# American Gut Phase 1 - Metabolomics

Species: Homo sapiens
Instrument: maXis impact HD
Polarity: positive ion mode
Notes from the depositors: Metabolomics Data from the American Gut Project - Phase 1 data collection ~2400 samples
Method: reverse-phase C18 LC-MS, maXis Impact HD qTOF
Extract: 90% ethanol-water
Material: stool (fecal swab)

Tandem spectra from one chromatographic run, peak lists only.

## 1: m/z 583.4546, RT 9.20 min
583.455 = 100.0, 581.533 = 10.5,
580.654 = 6.5, 580.540 = 6.5,
559.868 = 6.2, 559.053 = 6.7,
558.015 = 35.0, 545.495 = 8.6,
475.995 = 13.3, 470.389 = 7.1,
458.303 = 6.2, 393.964 = 7.5,
299.259 = 6.4, 286.258 = 6.4,
283.260 = 6.5, 249.230 = 6.2,
246.293 = 8.8, 245.941 = 7.1,
235.241 = 6.5, 223.202 = 6.2,
212.918 = 6.5, 183.952 = 6.4,
175.152 = 6.7, 172.993 = 9.0,
129.972 = 7.3, 121.095 = 6.0,
108.078 = 6.2, 95.085 = 6.2

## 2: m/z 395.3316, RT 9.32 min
395.331 = 100.0, 393.398 = 3.4,
393.308 = 4.3, 393.226 = 9.3,
329.294 = 5.7, 302.238 = 3.4,
271.133 = 8.3, 269.222 = 4.5,
244.104 = 4.5, 212.154 = 5.7,
199.148 = 6.1, 187.949 = 5.7,
175.084 = 5.3, 165.073 = 4.3,
162.119 = 7.5, 125.130 = 4.5,
109.064 = 4.7, 107.091 = 5.3,
107.047 = 5.9, 99.093 = 3.8,
97.063 = 13.2, 82.073 = 5.9

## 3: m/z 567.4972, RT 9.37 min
565.566 = 83.4, 565.486 = 6.1,
565.334 = 5.5, 530.490 = 4.2,
526.334 = 4.6, 498.304 = 6.4,
490.008 = 5.1, 329.928 = 4.9,
328.340 = 11.5, 327.341 = 11.7,
311.311 = 19.5, 311.271 = 4.0,
310.310 = 90.7, 309.320 = 16.2,
300.306 = 12.6, 299.305 = 27.0,
284.284 = 6.7, 283.283 = 9.0,
282.279 = 100.0, 281.294 = 21.7,
264.267 = 4.2, 228.908 = 4.2,
218.193 = 4.6, 215.170 = 4.2,
176.149 = 5.1, 159.138 = 5.5,
136.075 = 4.3, 113.060 = 4.9

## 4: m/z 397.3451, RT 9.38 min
397.339 = 100.0, 395.409 = 15.9,
395.339 = 9.2, 395.150 = 15.9,
353.244 = 9.2, 335.153 = 10.3,
276.750 = 10.3, 271.121 = 13.3,
256.264 = 19.5, 243.210 = 11.3,
229.232 = 13.8, 228.233 = 9.7,
214.253 = 15.4, 211.073 = 8.2,
190.897 = 9.2, 179.178 = 14.9,
175.146 = 16.4, 173.129 = 17.9,
173.099 = 16.9, 165.089 = 12.8,
125.133 = 24.6, 123.111 = 9.2,
97.068 = 29.7, 83.086 = 27.2,
81.065 = 16.9

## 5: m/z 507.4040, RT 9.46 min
507.401 = 100.0, 505.363 = 16.8,
505.324 = 13.1, 505.282 = 11.9,
504.434 = 8.6, 504.288 = 38.2,
492.464 = 9.2, 461.295 = 9.8,
421.996 = 10.1, 405.232 = 7.3,
389.196 = 11.3, 311.297 = 10.1,
290.190 = 11.3, 265.272 = 8.0,
264.266 = 13.8, 254.246 = 8.9,
244.226 = 15.9, 239.174 = 9.2,
232.029 = 12.5, 228.227 = 9.8,
227.214 = 7.6, 226.214 = 22.0,
203.146 = 8.3, 202.214 = 21.1,
191.092 = 9.8, 157.120 = 11.6,
123.120 = 8.0, 101.094 = 9.8

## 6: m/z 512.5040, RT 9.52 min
512.506 = 100.0, 495.491 = 27.0,
494.498 = 63.2, 494.428 = 9.5,
469.310 = 8.9, 445.888 = 8.0,
431.293 = 8.6, 399.213 = 10.3,
311.293 = 8.6, 302.302 = 17.2,
285.299 = 15.5, 285.239 = 11.8,
284.291 = 41.4, 283.266 = 10.6,
267.291 = 12.9, 266.286 = 39.4,
257.263 = 9.2, 257.218 = 8.3,
256.261 = 19.5, 254.261 = 12.1,
248.877 = 8.9, 239.254 = 8.3,
203.169 = 8.6, 190.101 = 8.6,
133.088 = 8.6, 115.078 = 8.9,
109.100 = 11.8, 81.071 = 8.3

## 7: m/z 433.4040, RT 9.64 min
433.403 = 29.6, 431.377 = 2.5,
431.334 = 4.2, 268.160 = 2.1,
267.173 = 5.3, 250.153 = 2.4,
203.108 = 2.4, 169.188 = 2.2,
166.092 = 2.6, 164.081 = 2.4,
116.993 = 9.5, 113.133 = 2.3,
111.047 = 3.4, 98.984 = 100.0

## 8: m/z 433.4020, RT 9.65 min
433.402 = 24.3, 431.381 = 2.7,
431.276 = 2.4, 415.211 = 2.5,
283.269 = 2.1, 267.169 = 6.2,
197.191 = 2.4, 192.107 = 2.0,
165.088 = 3.2, 123.115 = 2.7,
116.993 = 3.8, 98.983 = 100.0,
85.101 = 4.1

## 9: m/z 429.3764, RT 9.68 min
429.370 = 100.0, 427.303 = 60.0,
412.362 = 5.6, 411.371 = 6.5,
373.310 = 6.6, 303.232 = 5.9,
219.144 = 12.0, 206.126 = 4.3,
205.121 = 10.3, 203.176 = 4.8,
203.109 = 7.1, 194.127 = 4.4,
192.187 = 4.1, 191.107 = 9.8,
178.105 = 4.3, 177.089 = 15.4,
176.088 = 4.4, 173.091 = 9.1,
170.105 = 5.2, 166.092 = 9.2,
165.089 = 85.8, 163.103 = 6.9,
149.098 = 7.1, 135.080 = 4.5,
129.020 = 4.4, 121.103 = 5.1,
121.066 = 5.2, 119.083 = 5.1

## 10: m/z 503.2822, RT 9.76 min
503.279 = 100.0, 501.384 = 11.6,
501.329 = 23.3, 501.243 = 8.6,
497.276 = 4.0, 463.385 = 5.9,
459.299 = 7.6, 457.284 = 9.3,
453.201 = 6.7, 443.341 = 4.5,
369.221 = 5.7, 353.246 = 5.9,
345.820 = 5.7, 337.167 = 5.0,
330.240 = 4.5, 322.249 = 8.3,
302.867 = 3.8, 285.168 = 4.3,
247.209 = 5.7, 247.166 = 4.3,
243.213 = 4.3, 237.152 = 5.0,
227.109 = 3.8, 198.089 = 5.9,
198.019 = 6.4, 190.119 = 4.8,
133.100 = 5.9, 95.083 = 6.7

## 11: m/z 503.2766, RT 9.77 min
503.281 = 100.0, 501.344 = 12.3,
501.301 = 5.9, 501.230 = 5.9,
500.400 = 2.5, 500.236 = 3.0,
497.748 = 4.9, 483.354 = 2.8,
458.274 = 3.7, 457.279 = 23.6,
443.333 = 3.3, 431.380 = 3.3,
411.279 = 2.8, 399.237 = 3.4,
375.298 = 2.8, 367.804 = 3.7,
361.362 = 3.0, 345.179 = 3.4,
337.281 = 3.6, 327.229 = 3.7,
264.270 = 2.8, 255.227 = 3.0,
168.073 = 3.4, 158.053 = 3.3,
142.158 = 4.5, 102.130 = 4.0

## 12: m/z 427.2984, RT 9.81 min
427.303 = 100.0, 425.488 = 4.8,
425.367 = 4.2, 425.321 = 4.9,
425.207 = 4.4, 425.150 = 5.3,
424.486 = 5.7, 382.218 = 6.8,
369.367 = 4.6, 351.099 = 5.5,
312.305 = 3.0, 311.276 = 4.2,
309.729 = 4.6, 303.235 = 6.1,
259.080 = 4.0, 258.229 = 3.4,
203.185 = 3.0, 203.111 = 4.9,
191.109 = 3.6, 173.128 = 3.6,
165.093 = 12.0, 163.116 = 4.9,
153.127 = 3.8, 81.066 = 5.7
